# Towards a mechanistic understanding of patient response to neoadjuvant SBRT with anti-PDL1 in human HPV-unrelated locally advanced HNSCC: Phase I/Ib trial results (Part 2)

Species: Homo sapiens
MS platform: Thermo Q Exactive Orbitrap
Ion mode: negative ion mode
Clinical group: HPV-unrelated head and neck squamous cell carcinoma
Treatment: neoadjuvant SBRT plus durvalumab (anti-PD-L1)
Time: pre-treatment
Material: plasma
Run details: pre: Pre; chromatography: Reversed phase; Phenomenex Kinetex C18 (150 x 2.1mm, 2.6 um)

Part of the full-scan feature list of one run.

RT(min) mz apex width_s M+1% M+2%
1.94 844.607 2.0e4 7 43 -
1.94 810.529 1.9e4 11 - -
1.94 850.560 1.7e4 7 - -
1.94 482.254 1.7e4 8 81 -
1.94 407.265 1.4e4 11 - -
1.94 419.151 1.3e4 15 - -
1.94 468.289 1.1e4 13 - -
1.94 719.535 1.1e4 14 - -
1.94 759.566 1.0e4 9 - -
1.94 219.088 1.0e4 9 - -
1.94 855.659 1.0e4 12 - -
1.94 180.033 9.7e3 9 - -
1.94 327.218 9.0e3 5 - -
1.94 287.223 8.5e3 4 - -
1.94 853.580 8.5e3 11 - -
1.94 391.316 7.9e3 8 - -
1.94 444.142 7.3e3 5 - -
1.94 403.289 7.2e3 3 - -
1.94 371.138 7.0e3 9 - -
1.95 255.160 1.3e5 3 - -
1.95 279.164 4.6e4 3 - -
1.95 290.197 2.4e4 3 - -
1.95 269.176 2.0e4 8 - -
1.95 115.002 1.1e4 10 - -
1.95 197.082 8.8e3 8 - -
1.95 169.061 8.1e3 6 - -
1.95 149.054 6.6e3 5 - -
1.95 153.029 6.4e3 3 - -
1.96 141.091 1.4e5 3 - -
1.96 129.091 1.1e5 4 - -
1.96 309.174 1.0e5 2 15 -
1.96 267.124 7.5e4 2 - -
1.96 152.034 3.4e4 2 - -
1.96 608.318 2.4e4 4 - -
1.96 272.187 2.3e4 4 - -
1.96 112.050 1.2e4 12 - -
1.96 147.055 8.2e3 3 - -
1.96 139.061 7.0e3 7 - -
1.97 530.302 1.5e5 4 26 31
1.97 305.215 7.2e4 3 - -
